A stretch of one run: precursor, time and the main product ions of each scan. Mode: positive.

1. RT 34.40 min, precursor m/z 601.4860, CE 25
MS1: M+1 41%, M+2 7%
> 107.044 6
> 197.012 22
> 198.991 13
> 202.078 17
> 213.006 44
> 214.986 41
> 229.001 100
> 230.001 10
> 232.996 25
> 238.002 7
> 247.012 42
> 248.991 8
> 252.018 16
> 267.090 9
> 281.106 26
> 283.084 9
> 285.010 6
> 297.101 14
> 357.838 6
> 399.853 6
> 435.843 6
> 549.761 6

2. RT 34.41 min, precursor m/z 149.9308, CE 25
> 55.562 100
> 60.263 85
> 73.111 96
> 73.118 84
> 83.101 96
> 89.530 89
> 123.178 89

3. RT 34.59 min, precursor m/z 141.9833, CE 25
> 74.034 92
> 95.990 71
> 117.007 82
> 117.076 84
> 118.967 100

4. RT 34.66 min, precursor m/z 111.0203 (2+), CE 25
> 57.935 12
> 68.948 12
> 69.045 28
> 74.287 10
> 77.426 11
> 88.004 16
> 88.503 12
> 97.009 100
> 99.512 30
> 106.015 18
> 108.518 58
> 111.020 18
> 115.964 73
> 116.972 21
> 129.307 10
> 133.975 30
> 151.900 9
> 154.910 11
> 156.991 12
> 173.545 20
> 187.505 10
> 202.078 32

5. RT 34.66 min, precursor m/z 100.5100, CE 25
> 57.166 9
> 58.681 10
> 60.044 100
> 60.083 8
> 65.845 10
> 66.730 9
> 73.406 10
> 74.261 9
> 76.337 11

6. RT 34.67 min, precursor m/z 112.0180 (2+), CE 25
> 53.229 23
> 53.806 26
> 55.285 28
> 55.442 24
> 58.251 24
> 58.319 24
> 58.329 25
> 63.867 24
> 64.817 22
> 71.807 23
> 88.503 31
> 97.009 100
> 98.007 59
> 99.512 36
> 100.011 33
> 108.517 48
> 109.515 55
> 110.506 30
> 117.959 27
> 135.970 35
> 173.546 30
> 202.078 72

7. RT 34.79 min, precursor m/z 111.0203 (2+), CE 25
> 54.367 7
> 61.321 8
> 69.045 27
> 79.195 7
> 88.004 16
> 88.503 19
> 97.009 100
> 99.512 31
> 100.011 11
> 106.015 20
> 108.517 56
> 111.020 11
> 115.964 48
> 116.972 13
> 133.975 17
> 140.295 7
> 147.862 8
> 148.880 8
> 148.955 7
> 156.991 11
> 173.545 16
> 202.078 20

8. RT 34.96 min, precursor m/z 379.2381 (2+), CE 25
> 173.548 9
> 202.078 16
> 203.023 26
> 221.033 24
> 226.039 7
> 244.050 6
> 297.138 7
> 302.887 6
> 306.017 7
> 315.148 100
> 316.152 17
> 333.159 61
> 334.163 10
> 338.164 33
> 338.213 7
> 347.218 10
> 356.174 11
> 450.779 6
> 469.561 6
> 571.690 6
> 581.778 6
> 683.611 6

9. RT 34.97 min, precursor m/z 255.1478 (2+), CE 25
> 70.172 33
> 81.298 39
> 91.114 35
> 111.128 35
> 140.255 37
> 150.913 48
> 150.934 71
> 188.804 38
> 202.078 100
> 311.404 36
> 386.248 34

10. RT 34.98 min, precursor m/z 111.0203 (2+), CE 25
> 69.045 3
> 86.506 4
> 88.004 14
> 88.503 19
> 97.009 100
> 97.508 6
> 97.511 4
> 99.512 38
> 100.011 15
> 106.015 21
> 108.518 52
> 109.019 3
> 111.020 26
> 115.964 48
> 116.962 5
> 116.972 15
> 120.026 3
> 133.975 30
> 134.972 5
> 138.980 6
> 139.988 5
> 156.991 12

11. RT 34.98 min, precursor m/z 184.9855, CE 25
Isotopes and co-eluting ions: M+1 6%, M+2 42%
> 58.943 2
> 60.958 4
> 61.928 5
> 84.960 6
> 98.961 4
> 99.969 7
> 102.954 5
> 116.972 50
> 117.980 100
> 118.967 12
> 119.967 7
> 119.975 3
> 120.965 51
> 135.990 2
> 139.988 8
> 140.996 6
> 141.983 8
> 142.983 3
> 143.959 6
> 143.981 24
> 161.970 15

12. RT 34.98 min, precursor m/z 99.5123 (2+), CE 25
> 55.054 6
> 60.044 100
> 83.086 3

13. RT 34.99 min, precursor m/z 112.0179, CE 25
> 57.935 5
> 59.930 3
> 78.999 5
> 79.997 4
> 88.004 100
> 89.002 73
> 97.009 28
> 98.007 20
> 98.961 3
> 100.011 8
> 100.957 2
> 102.956 3
> 104.952 2

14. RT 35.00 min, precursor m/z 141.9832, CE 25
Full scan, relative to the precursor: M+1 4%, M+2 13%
> 55.019 2
> 55.054 3
> 56.965 4
> 57.935 2
> 59.930 29
> 66.952 2
> 79.018 3
> 88.023 20
> 89.001 2
> 97.028 5
> 111.039 3
> 116.972 7
> 117.975 3
> 118.967 100
> 139.988 4
> 141.983 24

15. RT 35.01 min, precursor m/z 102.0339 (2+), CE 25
> 56.965 73
> 58.505 25
> 60.044 77
> 61.028 3
> 61.040 7
> 61.048 3
> 67.510 71
> 70.013 37
> 74.060 3
> 76.515 20
> 79.018 100
> 79.520 3
> 81.521 5
> 85.028 3
> 88.023 29
> 90.526 16
> 99.531 4
> 150.931 2
> 202.078 4

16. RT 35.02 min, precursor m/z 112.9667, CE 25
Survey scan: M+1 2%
> 59.930 5
> 61.928 2
> 66.923 2
> 70.029 2
> 79.997 5
> 89.002 100
> 90.001 32
> 98.007 28
> 99.006 7
> 100.957 3
> 104.952 4

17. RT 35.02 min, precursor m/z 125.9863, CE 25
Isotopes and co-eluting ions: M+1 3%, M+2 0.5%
> 83.013 69
> 84.045 40
> 84.960 100
> 107.935 30
> 108.044 41

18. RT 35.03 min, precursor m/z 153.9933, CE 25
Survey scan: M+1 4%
> 71.940 41
> 89.002 22
> 89.951 11
> 90.001 4
> 98.007 100
> 99.006 28
> 101.010 6
> 107.013 29
> 108.011 5
> 110.016 13
> 112.018 67
> 112.967 46
> 113.017 18
> 117.959 30
> 118.967 12
> 119.957 6
> 121.023 9
> 130.977 16
> 135.970 27
> 137.968 7
> 140.976 7
> 153.993 6

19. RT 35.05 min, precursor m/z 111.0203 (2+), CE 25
> 79.997 4
> 89.002 100
> 89.504 4
> 90.001 22
> 91.505 5
> 98.007 28
> 99.006 9
> 100.510 38
> 101.012 4
> 101.509 8
> 113.034 11
> 117.959 45
> 118.967 17
> 119.957 14
> 120.958 3
> 121.966 8
> 135.970 20
> 137.968 4
> 138.968 3
> 140.976 4
> 150.933 4
> 202.078 5

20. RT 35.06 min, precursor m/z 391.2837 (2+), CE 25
> 149.023 100
> 150.027 5
> 167.034 20
> 173.542 2
> 202.078 3
> 279.160 4
> 329.227 11
> 329.727 10
> 330.227 3
> 338.231 6
> 338.732 7
> 350.241 2

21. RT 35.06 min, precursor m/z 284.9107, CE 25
> 62.011 21
> 116.972 28
> 117.853 22
> 127.076 19
> 131.000 25
> 150.931 21
> 150.942 20
> 174.990 31
> 193.001 28
> 202.078 51
> 220.996 40
> 233.900 57
> 238.879 23
> 244.011 100
> 252.129 26
> 261.895 49

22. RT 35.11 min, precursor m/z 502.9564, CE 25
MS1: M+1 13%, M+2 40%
> 84.965 32
> 145.052 33
> 150.187 32
> 150.936 33
> 202.078 100
> 214.030 34
> 216.230 29
> 224.909 31
> 448.931 35

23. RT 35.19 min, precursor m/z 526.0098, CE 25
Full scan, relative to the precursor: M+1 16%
> 83.920 8
> 89.886 7
> 98.036 8
> 99.987 100
> 100.009 9
> 109.002 8
> 109.933 9
> 117.997 58
> 150.930 12
> 150.936 15
> 150.942 10
> 150.964 12
> 202.078 24
> 427.388 8
> 461.968 10
> 479.981 24

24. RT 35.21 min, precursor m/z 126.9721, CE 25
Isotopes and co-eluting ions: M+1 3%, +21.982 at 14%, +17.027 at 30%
> 61.981 82
> 64.914 86
> 68.087 86
> 103.956 92
> 108.044 100

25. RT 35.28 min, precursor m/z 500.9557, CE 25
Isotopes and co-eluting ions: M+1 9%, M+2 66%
> 77.071 35
> 141.170 34
> 150.929 35
> 150.940 40
> 202.078 100
> 221.244 34
> 262.171 38
> 284.140 38
> 405.661 42
> 492.527 34

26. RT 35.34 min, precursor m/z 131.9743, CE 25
> 78.999 7
> 79.997 2
> 86.096 4
> 88.004 100
> 89.002 36
> 97.009 23
> 98.007 8
> 100.014 4
> 111.020 6
> 112.018 2
> 113.964 2
> 115.964 41
> 116.972 11
> 117.959 14
> 118.967 4

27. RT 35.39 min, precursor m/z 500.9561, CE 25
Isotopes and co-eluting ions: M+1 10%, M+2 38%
> 134.916 33
> 191.186 31
> 202.078 100
> 360.333 36
> 436.430 37

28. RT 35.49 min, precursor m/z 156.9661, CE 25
> 56.965 3
> 57.935 3
> 72.937 6
> 73.938 2
> 74.938 31
> 88.076 2
> 90.948 8
> 92.948 34
> 110.959 3
> 112.976 3
> 113.964 8
> 114.964 4
> 114.967 5
> 115.964 100
> 116.071 3
> 116.972 6
> 133.975 23

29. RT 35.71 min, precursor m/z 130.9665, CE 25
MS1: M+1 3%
> 72.937 4
> 77.999 34
> 78.999 5
> 87.004 100
> 88.004 80
> 90.948 6
> 96.009 3
> 97.010 17
> 99.013 2
> 108.958 3
> 110.020 3
> 111.020 4
> 113.964 72
> 115.964 29
> 116.972 9

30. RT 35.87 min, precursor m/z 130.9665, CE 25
> 72.937 4
> 77.999 39
> 78.999 4
> 87.004 100
> 88.004 82
> 90.948 6
> 96.009 4
> 97.009 16
> 108.958 3
> 110.020 3
> 111.020 3
> 113.964 76
> 115.964 28
> 116.972 8

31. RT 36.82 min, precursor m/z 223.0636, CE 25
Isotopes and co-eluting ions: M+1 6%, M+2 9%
> 97.969 5
> 113.964 100
> 114.948 8
> 118.942 4
> 131.974 24
> 132.959 5
> 137.964 8
> 139.963 5
> 141.958 68
> 147.061 4
> 149.023 5
> 150.925 5
> 150.937 3
> 155.975 24
> 156.982 5
> 159.945 4
> 159.969 36
> 177.956 14
> 182.962 6
> 200.973 25
> 202.078 9
> 223.064 14

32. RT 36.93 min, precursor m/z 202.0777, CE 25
> 55.934 23
> 82.002 13
> 91.956 13
> 92.034 14
> 113.963 15
> 114.971 48
> 116.952 100
> 119.950 21
> 127.018 17
> 134.962 42
> 135.945 27
> 139.983 13
> 150.934 15
> 161.987 67
> 163.940 91
> 180.955 58
> 181.950 22
> 185.973 12
> 186.956 16
> 202.078 34

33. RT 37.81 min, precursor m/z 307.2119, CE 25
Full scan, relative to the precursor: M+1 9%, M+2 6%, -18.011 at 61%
> 69.918 4
> 102.119 4
> 155.019 14
> 171.014 100
> 172.013 6
> 180.979 4
> 202.078 11
> 223.118 7
> 239.113 42
> 240.114 5
> 255.882 5
> 269.744 4
> 307.212 45

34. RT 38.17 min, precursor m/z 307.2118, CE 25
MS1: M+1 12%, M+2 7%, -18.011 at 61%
> 150.932 5
> 150.938 4
> 150.951 5
> 153.003 27
> 154.002 7
> 155.019 20
> 171.014 100
> 172.013 7
> 178.903 5
> 196.957 5
> 202.078 14
> 221.102 18
> 223.118 7
> 239.113 37
> 289.201 20
> 307.212 35

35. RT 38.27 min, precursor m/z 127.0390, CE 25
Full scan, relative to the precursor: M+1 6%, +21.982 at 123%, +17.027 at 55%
> 53.039 4
> 55.018 8
> 70.065 4
> 71.049 6
> 80.050 5
> 81.034 7
> 81.070 13
> 83.060 5
> 84.081 6
> 85.065 6
> 85.076 8
> 86.060 10
> 108.044 10
> 109.028 7
> 109.076 11
> 127.039 100

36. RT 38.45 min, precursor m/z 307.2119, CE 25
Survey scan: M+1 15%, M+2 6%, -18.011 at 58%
> 108.860 4
> 115.035 3
> 125.975 3
> 155.019 20
> 171.014 100
> 172.014 5
> 202.078 9
> 223.118 6
> 239.113 54
> 240.114 5
> 307.212 47

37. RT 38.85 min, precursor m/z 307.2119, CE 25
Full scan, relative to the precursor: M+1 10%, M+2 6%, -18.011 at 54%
> 137.009 6
> 150.931 8
> 150.938 5
> 153.003 34
> 155.019 18
> 171.014 100
> 172.014 7
> 194.856 4
> 202.078 14
> 221.103 21
> 223.118 14
> 239.113 34
> 240.113 7
> 289.202 22
> 290.204 7
> 307.212 37

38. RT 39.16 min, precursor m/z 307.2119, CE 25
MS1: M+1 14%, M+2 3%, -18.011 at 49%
> 92.951 5
> 137.008 6
> 150.931 5
> 150.937 6
> 153.003 33
> 155.019 21
> 171.014 100
> 172.013 8
> 202.078 13
> 217.238 4
> 221.102 27
> 223.118 13
> 239.113 41
> 240.115 6
> 287.181 4
> 289.202 17
> 307.212 45

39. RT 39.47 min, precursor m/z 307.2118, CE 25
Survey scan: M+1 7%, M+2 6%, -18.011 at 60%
> 69.032 3
> 145.159 3
> 155.019 18
> 167.841 3
> 171.014 100
> 172.014 7
> 202.078 8
> 223.118 7
> 239.113 48
> 240.113 7
> 259.145 3
> 307.212 50

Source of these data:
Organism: Homo sapiens
Acquired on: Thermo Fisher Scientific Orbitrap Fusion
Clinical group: maternal vitamin D deficient (25-D <20 ng/mL)
Material: infant stool
Extract: methanol
This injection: chromatography: Reversed phase; Phenomenex Luna C18 (100 mm x 1 mm, 3-micron, 100 angstrom Pore); vitamin d status: Low
Study: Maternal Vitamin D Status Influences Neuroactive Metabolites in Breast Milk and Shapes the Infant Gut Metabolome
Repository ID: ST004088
